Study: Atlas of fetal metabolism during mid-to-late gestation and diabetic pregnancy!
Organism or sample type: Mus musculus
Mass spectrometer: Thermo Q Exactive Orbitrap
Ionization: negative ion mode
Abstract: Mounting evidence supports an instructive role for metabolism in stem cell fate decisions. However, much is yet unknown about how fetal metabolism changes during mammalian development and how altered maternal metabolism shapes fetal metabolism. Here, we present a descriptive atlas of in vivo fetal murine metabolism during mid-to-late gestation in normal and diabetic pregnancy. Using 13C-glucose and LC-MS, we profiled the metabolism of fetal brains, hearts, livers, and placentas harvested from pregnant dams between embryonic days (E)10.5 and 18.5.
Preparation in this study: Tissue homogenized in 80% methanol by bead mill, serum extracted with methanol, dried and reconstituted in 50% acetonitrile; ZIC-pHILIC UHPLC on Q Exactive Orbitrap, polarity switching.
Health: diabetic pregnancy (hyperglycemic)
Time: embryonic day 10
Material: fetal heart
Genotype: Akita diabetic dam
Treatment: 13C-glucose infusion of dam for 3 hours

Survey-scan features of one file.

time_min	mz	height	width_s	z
18.62	302.8900	5.0e5	26	-
18.62	668.7617	3.6e5	19	-
18.62	123.0021	3.5e5	22	-
18.62	101.0114	2.9e5	62	-
18.62	606.7873	2.8e5	22	-
18.62	286.9161	2.6e5	29	-
18.62	376.3698	2.5e5	16	-
18.62	392.8800	2.4e5	19	-
18.62	595.7830	2.2e5	13	-
18.62	166.9810	2.2e5	19	-
18.62	162.9827	2.0e5	23	-
18.62	397.8624	1.8e5	19	-
18.62	564.7964	1.4e5	16	-
18.62	184.9954	1.3e5	23	-
18.62	842.6987	1.3e5	16	-
18.62	185.0334	1.1e5	23	-
18.62	144.9557	8.5e4	26	-
18.67	856.6713	4.7e5	19	-
18.67	384.8932	4.1e5	29	-
18.67	469.8222	3.0e5	16	-
18.67	962.6349	2.5e5	16	-
18.67	465.8335	2.3e5	26	-
18.67	575.7867	1.8e5	13	-
18.67	417.3424	1.8e5	19	-
18.67	424.8860	1.6e5	26	-
18.67	415.8569	1.6e5	23	-
18.67	266.9285	1.4e5	26	-
18.67	200.9562	1.3e5	60	-
18.67	122.9763	1.3e5	29	-
18.67	478.8408	1.3e5	19	-
18.67	364.3605	1.1e5	23	-
18.67	100.9977	1.1e5	26	-
18.67	502.8223	1.1e5	16	-
18.67	326.9081	1.1e5	23	-
18.67	310.8191	8.3e4	23	-
18.72	318.9215	4.8e5	29	-
18.72	278.9284	4.5e5	59	-
18.72	456.8574	4.1e5	26	-
18.72	309.8928	2.6e5	29	-
18.72	181.9461	2.3e5	23	-
18.72	204.9455	2.3e5	29	-
18.72	684.7350	1.8e5	23	-
18.72	477.8097	1.7e5	19	-
18.72	204.9047	1.6e5	29	-
18.72	978.6083	1.5e5	19	-
18.72	646.7420	1.3e5	16	-
18.72	600.7788	1.3e5	19	-
18.72	636.7557	1.2e5	16	-
18.72	700.7089	1.1e5	19	-
18.72	584.8047	1.1e5	16	-
18.72	603.7697	1.0e5	23	-
18.72	337.8877	9.0e4	19	-
18.72	858.6701	7.6e4	19	-
18.78	269.9005	3.7e5	29	-
18.78	391.8416	2.9e5	19	1
18.78	766.6810	2.9e5	23	-
18.78	872.6454	2.7e5	19	-
18.78	204.9016	2.2e5	16	-
18.78	622.7606	2.0e5	19	-
18.78	540.7766	2.0e5	19	-
18.78	399.8620	1.9e5	23	-
18.78	138.9215	1.5e5	33	-
18.78	138.9578	1.4e5	32	-
18.78	580.7699	1.3e5	19	-
18.78	244.8919	1.3e5	23	-
18.78	518.7947	1.2e5	19	-
18.78	116.9718	1.2e5	47	-
18.78	220.9437	1.2e5	23	-
18.78	155.9853	9.1e4	29	-
18.78	662.7157	8.4e4	13	-
18.78	224.9209	7.5e4	23	-
18.78	768.6798	7.2e4	26	-
18.78	159.9641	6.7e4	26	-
18.84	161.9561	4.7e5	32	-
18.84	532.7705	4.4e5	23	-
18.84	266.9131	3.9e5	29	-
18.84	660.7169	3.6e5	23	-
18.84	269.8795	3.1e5	26	-
18.84	375.8436	3.1e5	23	-
18.84	594.7450	3.1e5	23	-
18.84	309.8717	3.0e5	23	-
18.84	472.8318	2.7e5	23	-
18.84	115.9741	2.0e5	32	-
18.84	570.7262	2.0e5	20	-
18.84	638.7345	1.8e5	23	-
18.84	782.6547	1.6e5	23	-
18.84	163.9355	1.5e5	32	-
18.84	379.8325	1.4e5	23	-
18.84	485.7969	1.4e5	19	-
18.84	138.9344	1.3e5	20	-
18.84	888.6185	1.3e5	23	-
18.84	481.8075	1.3e5	20	-
18.84	534.7690	1.1e5	23	-
18.84	412.8308	1.1e5	23	-
18.84	189.9314	1.0e5	29	-
18.84	180.9309	1.0e5	29	-
18.84	610.7184	9.8e4	20	-
18.84	285.8742	9.6e4	26	-
18.84	138.9351	9.3e4	29	-
18.84	591.7605	9.0e4	26	-
